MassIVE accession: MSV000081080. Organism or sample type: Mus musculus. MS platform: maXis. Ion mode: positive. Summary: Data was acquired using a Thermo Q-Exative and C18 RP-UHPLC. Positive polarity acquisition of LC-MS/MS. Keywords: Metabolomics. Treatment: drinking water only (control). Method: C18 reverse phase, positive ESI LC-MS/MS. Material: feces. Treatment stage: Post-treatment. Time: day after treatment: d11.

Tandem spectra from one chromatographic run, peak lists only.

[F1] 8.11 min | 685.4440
685.4411; 999
103.0376; 50
175.1333; 41
419.2253; 39
117.0906; 38
656.4354; 32
313.1975; 31
233.1707; 28
157.1234; 28
361.1880; 26
371.2390; 26
108.0840; 25
593.3524; 25
535.3090; 24
119.0687; 22
389.2500; 22
205.1077; 20
390.2509; 20

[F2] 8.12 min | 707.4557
707.4555; 999
108.0870; 80
175.1300; 70
103.0391; 69
117.0931; 59
463.2571; 59
551.3431; 58
678.4485; 44
377.2121; 38
157.1228; 37
389.2490; 37
321.2360; 33
115.0769; 32
638.3823; 32
405.2046; 31
705.4449; 30
695.4108; 30
80.9479; 30

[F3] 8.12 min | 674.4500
535.3042; 999
651.3934; 949
419.2261; 820
593.3489; 770
103.0402; 710
477.2677; 611
341.2822; 558
303.1414; 548
115.0750; 541
343.1806; 538
313.1971; 524
285.1310; 518
117.0901; 504
361.1827; 498
157.1279; 468
99.0790; 441
448.2920; 398
652.3911; 378

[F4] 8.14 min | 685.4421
685.4415; 999
656.4358; 78
117.0918; 57
477.2702; 54
175.1297; 37
354.0804; 36
649.4260; 35
103.0398; 32
293.2113; 31
263.1463; 30
656.9436; 29
651.3907; 29
147.0646; 28
535.2970; 27
657.4173; 26
291.2138; 25
389.2462; 25
255.1593; 25

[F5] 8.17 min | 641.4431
117.0909; 999
175.1364; 864
612.4166; 835
108.0880; 811
157.1218; 740
99.0800; 729
161.0846; 635
89.0637; 529
505.3450; 494
337.2144; 459
447.2901; 447
582.7028; 441
581.3841; 429
118.0946; 423
613.4045; 417
291.2093; 411
606.3759; 411
79.0649; 406

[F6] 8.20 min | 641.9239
641.9155; 999
117.0935; 146
612.4111; 145
447.2470; 134
175.1303; 128
613.4072; 111
621.3830; 106
612.9079; 100
622.3900; 96
331.2063; 89
448.2534; 88
373.2333; 81
582.0555; 81
504.2953; 76
99.0810; 75
108.0805; 74
168.0386; 74
256.1654; 74

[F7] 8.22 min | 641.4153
641.4154; 999
612.4088; 79
447.2553; 52
563.3362; 46
117.0535; 38
389.2173; 37
622.3737; 36
613.4033; 35
303.2315; 33
331.1982; 33
429.2880; 33
389.2486; 32
612.9203; 32
117.0884; 31
419.2613; 31
447.2952; 30
343.2278; 30
371.2476; 30

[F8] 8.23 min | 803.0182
803.0149; 999
108.0846; 135
117.0914; 109
137.1088; 105
447.2915; 100
800.4890; 98
115.0752; 88
430.2717; 84
489.2177; 84
103.0378; 79
303.1657; 79
462.2888; 77
799.4979; 77
220.0551; 76
364.1586; 75
773.5112; 74
96.9260; 72
172.1089; 70

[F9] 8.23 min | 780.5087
780.5005; 999
117.0922; 98
137.1041; 97
377.1732; 88
233.1780; 80
175.1332; 76
186.1258; 74
331.2166; 70
551.2971; 67
389.2497; 65
108.0879; 63
131.0670; 63
479.2438; 53
448.2949; 51
341.1759; 49
751.5010; 46
159.1356; 46
354.0776; 45

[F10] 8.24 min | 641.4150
641.4147; 999
612.4173; 64
175.1327; 62
389.2177; 59
108.0837; 58
505.2963; 48
447.2546; 41
313.1891; 38
331.1764; 36
225.1447; 35
612.9115; 35
375.2973; 34
147.1178; 33
159.0825; 33
392.2763; 33
87.0453; 31
271.1188; 30
411.7461; 30

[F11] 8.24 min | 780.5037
780.5029; 999
117.0915; 128
175.1317; 97
87.0425; 78
115.0768; 55
436.2229; 54
331.2179; 52
725.4342; 50
748.4747; 49
327.2090; 48
373.2289; 47
254.1617; 46
751.5138; 43
487.3422; 43
108.0872; 42
388.2588; 40
611.3614; 39
246.1411; 39

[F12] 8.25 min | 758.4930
758.4896; 999
117.0883; 54
103.0375; 46
175.1351; 42
505.3263; 39
755.4402; 38
108.0836; 38
729.4957; 37
244.1615; 37
137.1030; 35
682.4008; 31
450.2550; 30
177.1129; 29
186.1286; 29
507.2713; 29
565.3281; 28
624.3616; 28
313.2047; 28

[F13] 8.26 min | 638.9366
581.2416; 999
582.2483; 410
525.1785; 330
637.3047; 321
337.0223; 310
393.0876; 257
117.0903; 164
239.0470; 123
612.4179; 119
635.4275; 116
147.1180; 114
612.9103; 111
394.0872; 107
526.1802; 99
635.9269; 90
371.2394; 88
174.0391; 86
449.1463; 86

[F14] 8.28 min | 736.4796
736.4736; 999
117.0901; 87
175.1331; 78
389.2530; 46
133.0852; 41
405.2119; 40
707.9756; 40
347.1627; 38
695.4202; 38
103.0394; 38
448.2974; 32
707.4722; 31
637.3734; 30
99.0811; 28
157.1264; 28
186.1238; 27
406.2101; 26
463.2563; 26

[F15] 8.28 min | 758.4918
758.4892; 999
117.0894; 75
623.3575; 57
186.1334; 51
99.0817; 50
157.1003; 47
756.4449; 45
374.2081; 43
329.1985; 42
175.1330; 41
331.2108; 40
133.0838; 39
233.1787; 37
173.1171; 35
729.4871; 35
447.2843; 34
488.3389; 33
755.4504; 33

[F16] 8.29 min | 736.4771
736.4754; 999
175.1338; 63
117.0906; 56
447.2924; 54
707.9722; 37
103.0392; 35
707.4709; 34
87.0427; 33
521.2875; 32
115.0733; 30
637.3749; 29
389.2470; 28
638.3662; 24
157.1234; 22
405.1997; 22
695.4042; 22
579.3350; 22
204.1628; 21

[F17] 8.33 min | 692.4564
692.4509; 999
108.0835; 45
117.0906; 44
175.1319; 42
663.4486; 37
549.3163; 28
663.9518; 28
233.1737; 26
115.0748; 26
103.0383; 25
665.4065; 24
313.1979; 22
563.3676; 21
157.1196; 19
550.3227; 18
433.2453; 18
101.0939; 17
503.3287; 17

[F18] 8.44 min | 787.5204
787.5175; 999
117.0917; 155
447.2964; 56
175.1338; 54
137.1080; 49
108.0852; 43
157.1233; 43
391.1947; 39
99.0781; 37
215.1477; 37
449.2403; 36
186.1243; 35
505.3340; 33
121.0886; 31
333.1530; 31
291.2274; 29
390.2515; 27
388.2433; 27

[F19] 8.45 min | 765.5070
765.5034; 999
175.1347; 84
233.1761; 83
117.0926; 82
115.0760; 66
99.0790; 66
186.1256; 55
157.1232; 55
405.2135; 54
108.0860; 49
447.2948; 48
505.3342; 48
753.4642; 47
103.0406; 45
579.3324; 44
87.0441; 41
131.0673; 39
291.2242; 38

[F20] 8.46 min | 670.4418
670.4398; 999
641.4343; 99
117.0931; 89
175.1379; 81
642.4526; 64
131.0706; 56
371.2527; 53
389.2534; 53
667.4083; 52
331.1740; 46
117.0558; 45
447.2899; 43
396.9117; 42
621.3931; 42
505.2952; 41
313.1961; 40
329.1146; 40
423.2773; 40

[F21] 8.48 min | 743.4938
743.4883; 999
108.0857; 79
233.1767; 74
175.1324; 70
117.0919; 70
103.0375; 65
714.4929; 62
389.2529; 38
371.2485; 36
157.1270; 33
186.1288; 33
101.0616; 32
477.2717; 32
429.2811; 31
651.3979; 31
709.4418; 31
87.0426; 30
115.0759; 30

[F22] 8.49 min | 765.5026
765.5001; 999
108.0870; 100
389.2574; 80
117.0923; 80
175.1324; 71
233.1789; 69
579.3431; 62
253.1279; 57
736.5009; 57
371.2426; 53
157.1225; 48
737.5093; 44
521.2955; 41
133.0898; 39
186.1227; 38
115.0761; 38
753.4598; 38
447.2963; 38

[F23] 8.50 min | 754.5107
637.3743; 999
117.0895; 980
103.0383; 930
579.3276; 779
131.0733; 765
347.1735; 669
233.1783; 664
721.4698; 632
175.1354; 578
313.2021; 573
463.2556; 573
580.3334; 568
89.0586; 555
405.2099; 555
752.4694; 555
387.2367; 522
87.0421; 495
695.4225; 490

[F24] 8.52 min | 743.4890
743.4872; 999
117.0912; 73
115.0760; 65
447.2914; 64
108.0852; 62
175.1354; 59
389.2483; 46
157.1208; 39
709.4391; 38
710.4408; 37
390.2571; 36
652.4006; 35
233.1753; 35
478.2721; 32
419.2273; 28
593.3569; 27
714.4836; 26
714.9810; 25

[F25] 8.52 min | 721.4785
721.4752; 999
117.0932; 55
108.0869; 51
157.1230; 49
447.2944; 42
175.1349; 41
375.2030; 36
549.3234; 31
692.4717; 30
103.0382; 30
491.2858; 30
313.1979; 29
607.3734; 26
670.4500; 26
666.4265; 24
608.3567; 24
186.1234; 23
665.4199; 22

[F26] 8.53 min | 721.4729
721.4714; 999
175.1333; 63
117.0895; 55
108.0848; 44
433.2429; 33
103.0379; 32
505.3400; 32
115.0757; 31
692.4634; 28
389.2498; 24
665.4163; 22
157.1229; 22
161.0853; 21
371.2384; 20
133.0915; 19
313.2006; 19
665.4272; 19
255.1595; 17

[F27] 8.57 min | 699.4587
699.4503; 999
117.0915; 100
670.4509; 94
157.1209; 83
175.1313; 74
670.9401; 71
99.0801; 58
117.0533; 56
373.2292; 52
447.2494; 52
87.0443; 51
671.4321; 50
188.1003; 50
166.0915; 48
331.1732; 45
447.3118; 43
505.2964; 43
661.4349; 43

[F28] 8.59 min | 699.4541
699.4525; 999
670.4477; 66
670.9473; 55
175.1338; 49
447.2537; 41
331.1754; 38
679.4307; 37
447.2804; 36
389.2486; 36
99.0780; 35
313.1971; 34
233.1748; 31
115.0739; 30
117.0888; 30
186.1188; 29
419.2563; 29
389.2105; 29
671.9639; 29

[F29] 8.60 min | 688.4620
447.2497; 999
621.3768; 579
389.2142; 560
117.0528; 556
175.1326; 509
505.2956; 509
117.0894; 500
679.4196; 453
563.3358; 441
175.0945; 366
186.1049; 334
157.1238; 325
448.2541; 321
447.2810; 300
506.3226; 280
564.3419; 280
115.0738; 278
233.1376; 255

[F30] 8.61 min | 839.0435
839.0437; 999
117.0886; 92
389.2515; 85
725.4449; 81
505.3278; 55
115.0738; 54
784.4984; 52
99.0785; 46
118.0926; 44
157.1200; 44
233.1726; 44
493.2756; 44
147.0646; 43
725.4272; 42
809.5520; 40
113.0611; 39
136.0626; 39
521.3023; 38

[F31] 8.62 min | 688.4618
117.0535; 999
389.2115; 734
447.2572; 477
621.3804; 410
117.0897; 397
389.2433; 375
679.4240; 369
505.2932; 358
175.0982; 276
175.1319; 270
563.3376; 254
390.2161; 220
331.1713; 207
564.3425; 198
233.1744; 195
685.1046; 190
233.1354; 188
684.7675; 188

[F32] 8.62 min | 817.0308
817.0272; 999
117.0906; 84
175.1320; 67
233.1716; 63
447.2911; 61
563.3789; 57
623.3483; 52
313.2009; 51
505.3254; 49
133.0856; 45
158.0766; 42
371.2386; 42
797.4910; 42
507.2678; 41
449.2385; 40
157.1038; 37
349.2519; 34
787.5320; 34

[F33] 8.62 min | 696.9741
117.0912; 999
389.2415; 934
670.4467; 729
447.2514; 710
175.1325; 675
447.2941; 648
117.0525; 598
258.2716; 559
670.9411; 559
670.9727; 556
313.1965; 474
671.4663; 463
157.1183; 455
233.1760; 451
133.0802; 444
331.2065; 440
389.2101; 440
693.4638; 440

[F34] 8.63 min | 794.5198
794.5136; 999
108.0845; 111
405.2056; 73
175.1337; 65
115.0723; 64
233.1717; 58
117.0894; 58
765.5148; 51
347.1967; 49
147.0622; 47
215.1392; 43
103.0375; 42
157.1008; 40
579.3306; 40
505.3281; 39
521.2846; 39
637.3765; 39
791.8311; 38

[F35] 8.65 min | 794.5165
794.5134; 999
175.1332; 58
389.2505; 58
447.2949; 58
108.0853; 56
695.4125; 50
753.4475; 50
118.0936; 49
117.0909; 47
87.0430; 44
637.3696; 44
463.2462; 43
765.5187; 38
186.1213; 37
103.0380; 37
347.1622; 37
137.1046; 35
563.3667; 35

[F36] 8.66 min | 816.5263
816.5278; 999
117.0896; 85
331.2047; 78
87.0449; 76
175.1337; 76
233.1750; 76
681.4106; 72
157.1243; 71
391.1911; 71
157.1021; 65
373.2304; 65
313.2024; 63
797.4794; 62
186.1251; 55
389.2463; 54
291.2197; 53
305.1485; 52
623.3717; 48

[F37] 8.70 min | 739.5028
491.2844; 999
117.0895; 663
549.3274; 648
665.4056; 598
175.1317; 519
607.3622; 489
313.1990; 481
723.4525; 465
736.4888; 463
375.2001; 449
233.1769; 403
724.4548; 396
448.2987; 341
433.2407; 340
103.0407; 330
434.2371; 323
737.4869; 314
115.0743; 309

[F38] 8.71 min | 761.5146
117.0910; 999
758.4771; 977
757.9849; 707
175.1340; 569
651.3912; 558
475.2499; 532
103.0396; 514
419.2247; 507
331.2090; 456
563.3808; 456
593.3525; 449
710.4449; 445
728.4738; 419
447.2965; 405
420.2366; 387
575.3426; 387
477.2755; 376
535.3079; 361

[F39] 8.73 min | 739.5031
549.3253; 999
665.4070; 774
433.2421; 762
117.0907; 730
608.3789; 613
723.4550; 591
607.3732; 581
103.0370; 559
375.2010; 435
389.2483; 410
299.1483; 403
491.2823; 400
492.2837; 376
736.4768; 320
550.3365; 305
219.1206; 291
210.1146; 288
724.4559; 288

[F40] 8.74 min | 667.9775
117.0891; 999
447.2946; 771
563.3787; 733
389.2499; 568
115.0746; 453
175.1328; 406
621.4119; 406
664.7593; 396
461.2856; 393
186.1254; 374
564.3810; 346
332.2164; 336
313.1963; 330
390.2635; 327
505.3343; 327
234.1785; 323
665.4886; 314
469.2625; 301

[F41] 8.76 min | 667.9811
117.0912; 999
505.3352; 920
389.2575; 768
175.1380; 540
665.4229; 521
99.0797; 487
313.1985; 484
115.0741; 477
233.1752; 471
621.4171; 461
133.0884; 443
664.7614; 427
665.0967; 411
461.2738; 389
363.1716; 386
664.1164; 360
503.3192; 332
447.2946; 326

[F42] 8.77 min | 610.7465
389.2468; 999
447.2952; 873
89.0594; 474
393.2076; 442
490.8230; 410
477.3013; 392
331.2072; 388
115.0757; 363
99.0785; 356
467.7751; 356
437.2416; 352
505.3339; 349
133.0865; 345
175.1326; 341
371.2487; 331
117.0933; 327
545.3718; 327
177.1116; 324

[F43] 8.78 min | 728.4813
728.4801; 999
175.1321; 72
117.0901; 46
389.2530; 44
447.2559; 37
117.0541; 36
313.1983; 32
699.9929; 32
725.4667; 31
505.3025; 30
331.1777; 29
700.4763; 29
505.3322; 27
115.0765; 26
233.1760; 26
621.3831; 25
699.4808; 25
186.1240; 24

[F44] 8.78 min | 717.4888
505.3061; 999
389.2167; 875
447.2589; 778
117.0915; 506
679.4304; 497
331.2094; 478
157.1212; 441
157.1010; 413
680.4293; 413
108.0857; 406
117.0558; 406
621.3855; 400
563.3462; 371
115.0759; 360
186.1102; 313
313.1927; 298
291.1840; 291
215.1292; 289

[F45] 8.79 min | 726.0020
699.4755; 999
117.0923; 798
447.2549; 769
447.2874; 746
175.1328; 649
117.0586; 629
157.1249; 614
699.9747; 597
131.0693; 494
175.0991; 462
429.2769; 385
563.3838; 362
722.9973; 356
331.2133; 353
723.3959; 347
133.0882; 336
186.1237; 330
564.3500; 304

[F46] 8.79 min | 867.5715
867.5679; 999
157.1229; 128
103.0402; 114
175.1328; 96
186.1244; 96
233.1840; 82
103.0605; 79
448.2996; 73
667.4047; 72
726.4338; 71
319.1334; 69
207.1229; 68
610.3423; 67
739.9850; 66
561.3532; 64
447.2960; 61
87.0457; 59
505.3443; 58

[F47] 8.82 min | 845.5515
845.5453; 999
175.1295; 92
117.0907; 75
389.2504; 73
115.0770; 72
233.1717; 49
391.1912; 45
244.1637; 39
681.3917; 39
739.4529; 38
448.2939; 36
186.1216; 35
255.1595; 33
108.0838; 32
679.4562; 32
505.3425; 31
447.2899; 31
333.1531; 31

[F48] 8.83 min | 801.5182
801.5171; 999
186.1214; 50
117.0899; 47
772.5100; 42
389.2487; 39
535.2958; 37
651.3852; 37
767.4717; 36
147.0623; 33
621.4038; 31
233.1712; 30
108.0840; 30
331.2079; 26
361.1746; 26
477.2663; 26
710.4332; 25
99.0803; 24
175.1310; 24

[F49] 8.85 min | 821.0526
175.1312; 999
389.2440; 684
817.0414; 538
817.5386; 535
117.0890; 532
186.1217; 532
115.0747; 501
163.0914; 447
811.4977; 409
505.3313; 404
819.5038; 384
244.1601; 361
695.4172; 358
194.1019; 326
818.5493; 326
818.0414; 320
103.0349; 315
157.1246; 309

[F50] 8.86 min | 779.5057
779.5031; 999
108.0846; 56
175.1297; 54
117.0896; 49
233.1696; 46
157.1205; 44
549.3151; 34
491.2833; 32
103.0379; 32
723.4448; 32
137.1027; 29
665.3968; 29
133.0829; 28
389.2447; 27
433.2356; 26
750.4973; 26
447.2915; 26
505.3319; 24

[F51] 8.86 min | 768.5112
766.0045; 999
549.3181; 978
665.3917; 898
766.8134; 817
723.4347; 781
765.5001; 614
491.2812; 593
607.3604; 590
375.1957; 588
115.0731; 572
433.2398; 567
389.2487; 538
175.1329; 531
161.0860; 486
233.1725; 473
505.3264; 414
179.0961; 408
157.1172; 393

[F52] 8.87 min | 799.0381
175.1303; 999
796.5255; 668
117.0913; 581
796.0301; 445
186.1244; 425
233.1727; 411
331.1963; 400
593.3395; 375
795.5235; 355
505.3252; 344
103.0401; 340
179.0929; 324
752.4702; 311
371.2334; 300
234.1798; 277
159.1426; 273
419.2202; 266
390.2456; 261

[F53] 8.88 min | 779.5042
779.5025; 999
117.0879; 59
389.2451; 41
175.1328; 37
103.0379; 37
375.1918; 35
723.4456; 33
99.0785; 31
186.1194; 30
549.3179; 26
665.3960; 25
505.3251; 24
87.0404; 23
108.0843; 23
133.0844; 22
506.3278; 22
447.2829; 22
331.2057; 21

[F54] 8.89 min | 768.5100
433.2316; 999
766.8138; 766
491.2776; 764
375.1938; 744
103.0371; 699
549.3177; 648
117.0896; 608
175.1300; 581
765.4954; 567
665.3981; 552
607.3542; 543
115.0722; 507
157.1198; 473
723.4360; 461
133.0844; 413
707.4555; 413
389.2469; 408
434.2491; 399

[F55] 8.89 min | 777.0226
447.2881; 999
117.0885; 972
175.1315; 868
607.3483; 805
103.0375; 759
157.1204; 735
375.1942; 644
433.2329; 510
108.0853; 489
186.1179; 465
115.0728; 452
233.1732; 428
389.2438; 413
255.1508; 410
161.0771; 377
244.1664; 364
724.4475; 352
505.3214; 343

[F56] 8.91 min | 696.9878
389.2447; 999
175.1322; 905
117.0896; 882
447.2881; 779
563.3683; 728
115.0739; 646
621.4096; 631
215.1451; 601
313.1994; 558
505.3282; 538
108.0847; 535
371.2364; 520
157.1167; 494
233.1704; 477
445.2711; 459
622.4092; 459
255.1534; 441
331.2038; 411

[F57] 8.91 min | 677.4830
674.4265; 999
674.7615; 856
674.0920; 563
117.0898; 523
115.0729; 410
675.4474; 410
99.0809; 333
157.1198; 327
108.0832; 318
675.0909; 310
233.1725; 286
175.1299; 260
103.0386; 254
595.3013; 230
206.0818; 220
313.1981; 213
432.2488; 213
549.3201; 192

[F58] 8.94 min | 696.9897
505.3270; 999
117.0891; 964
447.2820; 960
389.2451; 875
157.1194; 837
331.2042; 807
313.1926; 684
186.1199; 625
175.1320; 622
563.3694; 616
233.1742; 604
621.4057; 586
503.3147; 533
390.2519; 492
683.4167; 486
622.4148; 471
314.1963; 460
469.2773; 454

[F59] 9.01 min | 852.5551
852.5509; 999
505.3275; 91
117.0888; 82
157.0997; 77
175.1342; 66
233.1751; 66
157.1176; 65
447.2868; 65
255.1556; 62
99.0783; 52
753.4549; 51
215.1400; 50
331.2080; 48
176.1337; 43
695.4122; 43
463.2349; 41
521.2904; 39
463.2700; 36

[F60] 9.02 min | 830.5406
830.5378; 999
117.0911; 59
331.2024; 53
157.1205; 51
175.1315; 45
157.1025; 41
147.0643; 40
233.1740; 40
447.2854; 40
389.2455; 39
621.4120; 37
801.5365; 37
361.1785; 32
709.4363; 31
108.0848; 31
651.3752; 30
535.3068; 29
679.4493; 28

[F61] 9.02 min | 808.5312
808.5247; 999
117.0897; 67
186.1202; 64
108.0843; 63
175.1304; 61
233.1722; 56
115.0737; 49
99.0779; 48
166.1279; 48
157.1224; 46
549.3253; 46
87.0414; 41
371.2325; 40
137.1052; 38
331.2001; 37
665.3953; 36
389.2509; 34
103.0383; 33

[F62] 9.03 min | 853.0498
853.0538; 999
117.0921; 205
851.5402; 189
233.1700; 137
447.2844; 136
157.1210; 117
175.1303; 112
99.0792; 99
739.4808; 98
302.2016; 97
261.1314; 94
812.5103; 94
389.2541; 93
244.1670; 89
637.3717; 89
505.3314; 87
103.0410; 86
371.2322; 85

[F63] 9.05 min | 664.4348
664.4283; 999
133.0844; 288
117.0902; 241
115.0729; 119
539.2985; 119
177.1108; 93
609.7376; 88
118.0924; 87
144.0751; 84
463.2842; 80
361.2145; 79
393.2115; 79
373.2232; 77
389.2513; 77
597.3322; 74
319.1703; 74
387.2224; 74
381.2394; 72

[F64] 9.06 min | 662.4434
117.0905; 999
585.3438; 929
175.1322; 891
447.2892; 725
233.1712; 647
115.0734; 639
551.3474; 639
133.0863; 543
425.2505; 539
166.0835; 535
108.0838; 518
459.7629; 518
611.3469; 518
534.8250; 510
313.1905; 489
553.3095; 485
639.3777; 485
433.2539; 477

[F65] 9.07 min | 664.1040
664.0959; 999
175.1296; 206
133.0840; 187
117.0896; 181
313.1968; 161
597.3359; 159
389.2422; 147
585.3420; 142
477.2958; 139
115.0747; 131
505.3354; 127
361.2263; 122
505.8071; 118
349.1815; 115
89.0591; 114
431.2785; 111
593.3697; 109
511.8306; 104

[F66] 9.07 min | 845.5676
845.5637; 999
108.0847; 65
447.2899; 62
333.1844; 56
117.0903; 54
195.1215; 52
449.2629; 52
175.1306; 50
115.0739; 47
255.1532; 46
681.4399; 46
505.3312; 42
389.2472; 40
771.4763; 40
133.0836; 39
177.1139; 39
826.5549; 38
563.3857; 36

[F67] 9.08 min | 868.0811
868.0790; 999
493.2944; 115
866.5430; 94
115.0765; 89
389.2487; 88
117.0908; 84
864.8843; 77
447.2902; 71
99.0811; 70
319.2067; 69
505.3297; 69
503.3109; 68
197.1039; 65
519.2999; 65
864.5576; 64
143.1034; 63
563.3678; 62
429.2597; 61

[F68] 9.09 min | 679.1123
679.1064; 999
563.3737; 252
117.0890; 236
99.0805; 217
157.1223; 179
233.1703; 166
313.1988; 140
144.0775; 121
133.0861; 120
429.2805; 119
291.2141; 116
426.7537; 111
389.2475; 110
621.4092; 110
549.3477; 109
629.3937; 105
600.3593; 104
629.8863; 102

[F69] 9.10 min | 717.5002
447.2895; 999
389.2473; 819
117.0899; 679
621.4124; 497
175.1324; 457
563.3715; 445
505.3326; 433
233.1727; 398
313.1955; 355
679.4531; 339
115.0746; 307
506.3380; 283
371.2403; 269
331.2068; 264
157.1215; 236
108.0845; 213
186.1248; 197
445.2704; 179

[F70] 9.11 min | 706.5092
117.0896; 999
233.1729; 689
175.1315; 682
703.4489; 664
108.0847; 655
115.0728; 629
703.1096; 496
702.7789; 491
157.1184; 407
99.0784; 400
87.0413; 347
703.7819; 342
319.1665; 292
177.1133; 276
432.2731; 271
79.0662; 262
704.8004; 250
133.0808; 248

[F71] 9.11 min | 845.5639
845.5649; 999
389.2457; 74
175.1319; 63
797.5121; 63
505.3264; 59
565.3471; 55
563.3648; 53
447.2878; 51
157.1190; 51
233.1764; 51
391.2297; 49
186.1267; 45
188.1008; 42
244.1679; 41
117.0871; 40
621.4131; 40
681.4319; 40
739.4733; 39

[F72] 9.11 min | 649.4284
389.2440; 999
505.3308; 852
117.0908; 815
393.2023; 802
563.3776; 798
115.0748; 749
144.0751; 745
233.1697; 672
553.3268; 581
447.2852; 577
133.0867; 565
626.3773; 520
527.3104; 516
402.2495; 512
477.3029; 491
331.2074; 483
581.3454; 483
147.0614; 471

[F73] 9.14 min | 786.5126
786.5109; 999
331.2082; 62
157.1194; 61
117.0886; 60
389.2418; 60
108.0848; 52
255.1514; 52
758.0080; 47
115.0714; 41
447.2472; 39
563.3598; 39
186.1206; 37
758.5110; 37
175.1337; 37
313.1907; 34
447.2933; 33
621.3749; 32
757.5098; 32

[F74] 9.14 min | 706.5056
117.0903; 999
99.0785; 591
115.0732; 468
144.0755; 441
133.0830; 400
703.1064; 375
703.7722; 352
175.1338; 349
108.0831; 320
353.1970; 309
349.1796; 284
157.1197; 279
288.1481; 277
233.1687; 275
177.1110; 247
87.0407; 241
425.2541; 232
291.2187; 226
